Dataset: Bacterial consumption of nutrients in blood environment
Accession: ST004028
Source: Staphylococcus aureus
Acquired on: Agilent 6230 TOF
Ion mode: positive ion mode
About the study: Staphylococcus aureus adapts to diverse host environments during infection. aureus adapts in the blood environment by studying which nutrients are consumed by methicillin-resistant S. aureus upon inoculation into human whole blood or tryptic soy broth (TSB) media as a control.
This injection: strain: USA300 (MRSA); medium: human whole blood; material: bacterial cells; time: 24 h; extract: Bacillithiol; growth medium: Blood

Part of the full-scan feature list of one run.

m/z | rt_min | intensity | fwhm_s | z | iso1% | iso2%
178.127 | 12.10 | 5.3e4 | 59 | - | - | -
181.106 | 12.10 | 3.7e4 | 64 | - | - | -
108.044 | 12.10 | 3.4e4 | 77 | - | - | -
266.162 | 12.10 | 2.1e4 | 9 | - | - | -
250.183 | 12.10 | 1.6e4 | 36 | - | - | -
182.130 | 12.10 | 1.4e4 | 10 | - | - | -
327.141 | 12.10 | 1.1e4 | 6 | - | - | -
385.296 | 12.10 | 8.9e3 | 22 | - | - | -
349.184 | 12.10 | 7.9e3 | 22 | - | - | -
61.031 | 12.12 | 4.7e4 | 31 | - | - | -
241.112 | 12.12 | 3.5e4 | 6 | - | - | -
181.066 | 12.12 | 2.8e4 | 8 | - | - | -
189.057 | 12.12 | 2.7e4 | 47 | - | - | -
598.805 | 12.12 | 2.1e4 | 8 | 2 | 60 | -
447.147 | 12.12 | 1.9e4 | 24 | - | - | -
322.192 | 12.12 | 1.4e4 | 49 | - | - | -
471.112 | 12.12 | 1.3e4 | 17 | - | - | -
293.166 | 12.12 | 1.3e4 | 8 | - | - | -
297.150 | 12.12 | 7.7e3 | 14 | - | - | -
520.344 | 12.12 | 7.7e3 | 24 | - | - | -
295.153 | 12.13 | 1.7e4 | 54 | - | - | -
380.562 | 12.13 | 1.2e4 | 7 | - | - | -
251.115 | 12.13 | 9.7e3 | 8 | - | - | -
487.363 | 12.13 | 8.4e3 | 92 | - | - | -
412.718 | 12.15 | 3.5e4 | 6 | 2 | 56 | -
295.208 | 12.15 | 1.1e4 | 10 | - | - | -
61.527 | 12.17 | 4.8e4 | 26 | - | - | -
95.046 | 12.17 | 4.7e4 | 23 | - | - | -
118.531 | 12.17 | 4.5e4 | 6 | - | - | -
182.991 | 12.17 | 4.4e4 | 7 | - | - | -
109.525 | 12.17 | 4.1e4 | 6 | - | - | -
241.036 | 12.17 | 4.0e4 | 5 | - | - | -
82.999 | 12.17 | 4.0e4 | 11 | - | - | -
75.015 | 12.17 | 3.9e4 | 31 | - | - | -
132.075 | 12.17 | 3.7e4 | 15 | - | - | -
74.035 | 12.17 | 3.4e4 | 24 | - | - | -
224.018 | 12.17 | 3.2e4 | 8 | - | - | -
200.009 | 12.17 | 3.1e4 | 5 | - | - | -
76.530 | 12.17 | 2.6e4 | 30 | - | - | -
85.035 | 12.17 | 2.6e4 | 23 | - | - | -
278.217 | 12.17 | 2.5e4 | 121 | - | - | -
89.010 | 12.17 | 2.4e4 | 7 | - | - | -
118.032 | 12.17 | 2.0e4 | 5 | - | - | -
68.998 | 12.17 | 1.9e4 | 12 | - | - | -
67.523 | 12.17 | 1.3e4 | 24 | - | - | -
68.022 | 12.17 | 1.3e4 | 25 | - | - | -
181.993 | 12.17 | 1.2e4 | 5 | - | - | -
199.012 | 12.17 | 1.1e4 | 5 | - | - | -
53.017 | 12.17 | 9.4e3 | 25 | - | - | -
426.220 | 12.17 | 8.7e3 | 15 | - | - | -
159.546 | 12.17 | 8.2e3 | 5 | - | - | -
128.574 | 12.18 | 5.4e4 | 15 | - | - | -
299.051 | 12.18 | 4.3e4 | 14 | - | - | -
151.037 | 12.18 | 3.8e4 | 30 | - | - | -
76.030 | 12.18 | 3.8e4 | 24 | - | - | -
126.067 | 12.18 | 3.4e4 | 31 | - | - | -
74.529 | 12.18 | 3.3e4 | 23 | - | - | -
114.560 | 12.18 | 3.3e4 | 26 | - | - | -
84.537 | 12.18 | 3.2e4 | 32 | - | - | -
129.026 | 12.18 | 3.1e4 | 54 | - | - | -
70.534 | 12.18 | 3.1e4 | 27 | - | - | -
112.560 | 12.18 | 2.9e4 | 5 | - | - | -
192.063 | 12.18 | 2.8e4 | 22 | - | - | -
211.090 | 12.18 | 2.7e4 | 7 | - | - | -
232.112 | 12.18 | 2.7e4 | 12 | - | - | -
215.098 | 12.18 | 2.7e4 | 7 | - | - | -
282.038 | 12.18 | 2.5e4 | 25 | - | - | -
123.568 | 12.18 | 2.4e4 | 24 | - | - | -
141.962 | 12.18 | 2.4e4 | 7 | - | - | -
210.089 | 12.18 | 2.4e4 | 28 | - | - | -
353.129 | 12.18 | 2.3e4 | 18 | - | - | -
216.096 | 12.18 | 2.2e4 | 4 | - | - | -
62.024 | 12.18 | 2.0e4 | 34 | - | - | -
409.192 | 12.18 | 1.7e4 | 15 | - | - | -
105.998 | 12.18 | 1.7e4 | 25 | - | - | -
104.055 | 12.18 | 1.7e4 | 32 | - | - | -
92.532 | 12.18 | 1.7e4 | 34 | - | - | -
177.051 | 12.18 | 1.4e4 | 9 | - | - | -
199.081 | 12.18 | 1.2e4 | 6 | - | - | -
126.568 | 12.18 | 1.1e4 | 26 | - | - | -
273.167 | 12.18 | 8.2e3 | 17 | - | - | -
226.017 | 12.20 | 3.9e4 | 9 | - | - | -
91.510 | 12.20 | 3.9e4 | 36 | - | - | -
112.020 | 12.20 | 3.6e4 | 10 | - | - | -
228.015 | 12.20 | 1.6e4 | 5 | - | - | -
329.970 | 12.20 | 1.6e4 | 10 | - | - | -
143.962 | 12.20 | 1.0e4 | 8 | - | - | -
212.088 | 12.20 | 8.5e3 | 11 | - | - | -
186.988 | 12.22 | 1.5e4 | 11 | - | - | -
482.279 | 12.22 | 9.1e3 | 19 | - | - | -
417.040 | 12.22 | 8.5e3 | 11 | - | - | -
415.294 | 12.22 | 7.7e3 | 17 | - | - | -
373.068 | 12.23 | 1.6e4 | 33 | - | - | -
249.102 | 12.23 | 1.5e4 | 6 | - | - | -
133.559 | 12.23 | 8.6e3 | 5 | - | - | -
271.183 | 12.23 | 8.5e3 | 13 | - | - | -
388.004 | 12.23 | 8.0e3 | 8 | - | - | -
79.030 | 12.25 | 2.6e4 | 8 | - | - | -
130.074 | 12.25 | 1.4e4 | 16 | - | - | -
135.069 | 12.25 | 1.2e4 | 28 | - | - | -
